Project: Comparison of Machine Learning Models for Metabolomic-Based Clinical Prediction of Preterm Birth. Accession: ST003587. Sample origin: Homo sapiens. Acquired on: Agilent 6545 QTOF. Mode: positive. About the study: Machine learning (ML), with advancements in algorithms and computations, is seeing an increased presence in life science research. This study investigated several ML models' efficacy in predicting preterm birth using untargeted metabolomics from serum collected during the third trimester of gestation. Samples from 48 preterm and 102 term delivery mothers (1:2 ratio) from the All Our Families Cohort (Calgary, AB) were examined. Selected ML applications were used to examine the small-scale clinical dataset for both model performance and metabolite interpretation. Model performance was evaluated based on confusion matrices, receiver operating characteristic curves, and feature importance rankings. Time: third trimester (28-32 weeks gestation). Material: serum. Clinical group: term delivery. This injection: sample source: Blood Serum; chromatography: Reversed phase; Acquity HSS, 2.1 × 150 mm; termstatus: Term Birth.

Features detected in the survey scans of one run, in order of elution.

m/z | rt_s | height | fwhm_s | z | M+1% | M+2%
157.083 | 43 | 1.8e3 | 14 | - | - | -
93.504 | 44 | 7.1e2 | 3 | - | - | -
149.953 | 44 | 3.2e3 | 4 | - | - | -
74.531 | 44 | 6.5e2 | 3 | - | - | -
68.982 | 45 | 9.2e2 | 4 | - | - | -
190.979 | 45 | 7.4e2 | 4 | - | - | -
73.532 | 45 | 3.1e3 | 3 | - | - | -
126.999 | 45 | 1.8e3 | 3 | - | - | -
153.948 | 45 | 1.3e3 | 3 | - | - | -
168.025 | 45 | 1.2e3 | 3 | - | - | -
74.032 | 45 | 6.3e2 | 3 | - | - | -
82.014 | 45 | 5.8e2 | 3 | - | - | -
91.014 | 45 | 2.4e3 | 3 | - | - | -
151.949 | 45 | 2.2e3 | 3 | - | - | -
66.018 | 45 | 9.9e2 | 3 | - | - | -
72.991 | 45 | 6.0e2 | 3 | - | - | -
146.081 | 46 | 5.8e2 | 2 | - | - | -
309.164 | 46 | 2.3e3 | 2 | - | - | -
130.086 | 46 | 1.9e3 | 2 | - | - | -
133.097 | 46 | 1.2e3 | 2 | - | - | -
295.149 | 46 | 1.1e3 | 2 | - | - | -
116.071 | 46 | 1.0e3 | 2 | - | - | -
204.956 | 47 | 9.4e2 | 2 | - | - | -
331.146 | 47 | 7.4e2 | 3 | - | - | -
243.941 | 47 | 8.0e2 | 2 | - | - | -
310.185 | 47 | 6.7e2 | 3 | - | - | -
408.917 | 47 | 6.6e2 | 2 | - | - | -
272.943 | 47 | 1.3e3 | 3 | - | - | -
340.930 | 47 | 5.8e2 | 2 | - | - | -
288.921 | 47 | 5.7e2 | 2 | - | - | -
156.077 | 48 | 1.5e3 | 5 | - | - | -
189.160 | 48 | 2.3e3 | 4 | - | - | -
169.095 | 48 | 9.7e2 | 4 | - | - | -
287.069 | 48 | 6.6e2 | 3 | - | - | -
327.050 | 49 | 1.6e3 | 3 | - | - | -
177.060 | 49 | 1.0e3 | 3 | - | - | -
353.127 | 49 | 7.6e2 | 3 | - | - | -
259.063 | 49 | 6.8e2 | 3 | - | - | -
906.823 | 49 | 4.1e3 | 2 | - | - | -
974.810 | 49 | 2.7e3 | 2 | - | - | -
668.866 | 49 | 1.4e3 | 2 | - | - | -
804.842 | 49 | 9.8e2 | 2 | - | - | -
872.828 | 49 | 8.7e2 | 2 | - | - | -
600.879 | 49 | 8.4e2 | 3 | - | - | -
446.885 | 49 | 7.7e2 | 3 | - | - | -
940.816 | 49 | 7.0e2 | 2 | - | - | -
242.925 | 50 | 3.6e3 | 3 | - | - | -
448.178 | 50 | 1.5e3 | 1 | - | - | -
736.854 | 50 | 1.3e3 | 2 | - | - | -
378.898 | 50 | 9.7e2 | 3 | - | - | -
310.911 | 50 | 7.2e2 | 2 | - | - | -
514.873 | 50 | 6.1e2 | 2 | - | - | -
364.052 | 50 | 7.7e2 | 3 | - | - | -
221.018 | 50 | 3.6e3 | 3 | - | - | -
484.052 | 50 | 3.5e3 | 3 | - | - | -
624.844 | 50 | 2.5e3 | 1 | - | - | -
760.819 | 50 | 1.6e3 | 1 | - | - | -
552.039 | 50 | 1.2e3 | 2 | - | - | -
620.027 | 50 | 7.1e2 | 2 | - | - | -
302.073 | 50 | 5.8e2 | 2 | - | - | -
420.883 | 51 | 4.1e3 | 1 | - | - | -
352.896 | 51 | 3.4e3 | 2 | - | - | -
488.870 | 51 | 2.4e3 | 1 | - | - | -
556.858 | 51 | 2.3e3 | 1 | - | - | -
422.880 | 51 | 1.1e3 | 1 | - | - | -
354.893 | 51 | 8.9e2 | 1 | - | - | -
490.867 | 51 | 8.6e2 | 1 | - | - | -
553.166 | 51 | 7.3e2 | 3 | - | - | -
673.168 | 51 | 6.3e2 | 2 | - | - | -
410.855 | 51 | 1.8e3 | 2 | - | - | -
284.909 | 51 | 1.2e3 | 2 | - | - | -
342.867 | 51 | 1.1e3 | 2 | - | - | -
478.840 | 51 | 1.0e3 | 1 | - | - | -
546.828 | 51 | 9.9e2 | 1 | - | - | -
412.852 | 51 | 9.2e2 | 1 | - | - | -
232.896 | 51 | 8.6e2 | 2 | - | - | -
191.040 | 51 | 7.6e2 | 6 | - | - | -
344.864 | 51 | 6.6e2 | 2 | - | - | -
274.880 | 51 | 7.1e2 | 3 | - | - | -
468.813 | 51 | 5.8e2 | 1 | - | - | -
400.826 | 52 | 7.4e2 | 2 | - | - | -
402.823 | 52 | 6.7e2 | 2 | - | - | -
317.157 | 52 | 3.9e3 | 2 | - | - | -
206.893 | 52 | 2.0e3 | 3 | - | - | -
208.891 | 53 | 1.1e3 | 3 | - | - | -
264.852 | 53 | 5.9e2 | 2 | - | - | -
266.849 | 53 | 6.1e2 | 2 | - | - | -
225.034 | 53 | 6.1e2 | 2 | - | - | -
184.094 | 54 | 2.4e3 | 2 | - | - | -
383.114 | 55 | 3.6e3 | 6 | - | - | -
193.154 | 55 | 1.9e3 | 2 | - | - | -
96.922 | 55 | 6.8e2 | 7 | - | - | -
372.736 | 55 | 1.3e3 | 4 | - | - | -
219.026 | 55 | 1.2e3 | 5 | - | - | -
314.778 | 55 | 1.2e3 | 3 | - | - | -
430.695 | 55 | 9.4e2 | 3 | - | - | -
376.927 | 55 | 8.9e2 | 6 | - | - | -
370.739 | 55 | 7.4e2 | 3 | - | - | -
156.042 | 55 | 7.0e2 | 4 | - | - | -
490.650 | 55 | 6.7e2 | 3 | - | - | -
